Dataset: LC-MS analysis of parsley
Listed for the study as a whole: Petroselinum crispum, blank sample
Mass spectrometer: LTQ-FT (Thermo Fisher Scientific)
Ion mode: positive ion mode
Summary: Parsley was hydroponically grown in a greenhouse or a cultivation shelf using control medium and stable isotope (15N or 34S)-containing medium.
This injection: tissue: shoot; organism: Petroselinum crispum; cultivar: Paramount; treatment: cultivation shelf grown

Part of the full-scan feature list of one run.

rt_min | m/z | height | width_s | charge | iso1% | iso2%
75.13 | 1122.3494 | 1.9e4 | 21 | - | - | -
75.13 | 651.2262 | 1.9e4 | 26 | - | - | -
75.13 | 1381.1575 | 1.9e4 | 21 | - | - | -
75.13 | 481.1326 | 1.8e4 | 27 | - | - | -
75.13 | 563.8327 | 1.8e4 | 25 | - | - | -
75.13 | 284.2077 | 1.7e4 | 21 | - | - | -
75.13 | 649.9924 | 1.7e4 | 19 | - | - | -
75.13 | 328.1182 | 1.7e4 | 21 | - | - | -
75.13 | 765.7829 | 1.6e4 | 29 | - | - | -
75.13 | 288.5552 | 1.6e4 | 19 | - | - | -
75.13 | 518.4618 | 1.6e4 | 27 | - | - | -
75.13 | 742.6807 | 1.6e4 | 21 | - | - | -
75.13 | 293.2113 | 1.5e4 | 23 | - | - | -
75.13 | 502.2703 | 1.5e4 | 19 | - | - | -
75.13 | 610.5639 | 1.5e4 | 29 | - | - | -
75.16 | 673.1009 | 8.4e4 | 27 | 1 | 33 | 6
75.16 | 599.1383 | 7.5e4 | 21 | - | - | -
75.16 | 479.5926 | 6.2e4 | 25 | 2 | 60 | -
75.16 | 743.1781 | 5.4e4 | 19 | 2 | 84 | -
75.16 | 476.6093 | 3.7e4 | 29 | 2 | 62 | -
75.16 | 613.8687 | 3.0e4 | 19 | - | - | -
75.16 | 620.6372 | 2.8e4 | 21 | 2 | 75 | -
75.16 | 526.1750 | 2.5e4 | 21 | - | - | -
75.16 | 288.5439 | 2.4e4 | 25 | - | - | -
75.16 | 1120.6011 | 2.4e4 | 23 | - | - | -
75.16 | 649.9763 | 2.3e4 | 19 | - | - | -
75.16 | 1124.1038 | 2.1e4 | 27 | - | - | -
75.16 | 480.4214 | 2.0e4 | 21 | - | - | -
75.16 | 677.0192 | 2.0e4 | 27 | - | - | -
75.16 | 498.1090 | 1.8e4 | 27 | 2 | 51 | -
75.16 | 675.7472 | 1.8e4 | 27 | - | - | -
75.16 | 555.1654 | 1.7e4 | 13 | - | - | -
75.16 | 287.1286 | 1.6e4 | 21 | - | - | -
75.16 | 287.0534 | 1.6e4 | 9 | - | - | -
75.16 | 284.2186 | 1.5e4 | 13 | - | - | -
75.16 | 608.6374 | 1.5e4 | 23 | 2 | 109 | -
75.16 | 290.0102 | 1.5e4 | 15 | - | - | -
75.19 | 599.6378 | 1.1e5 | 25 | - | - | -
75.19 | 584.1610 | 5.8e4 | 25 | 2 | 78 | -
75.19 | 623.1361 | 5.8e4 | 23 | 2 | 44 | -
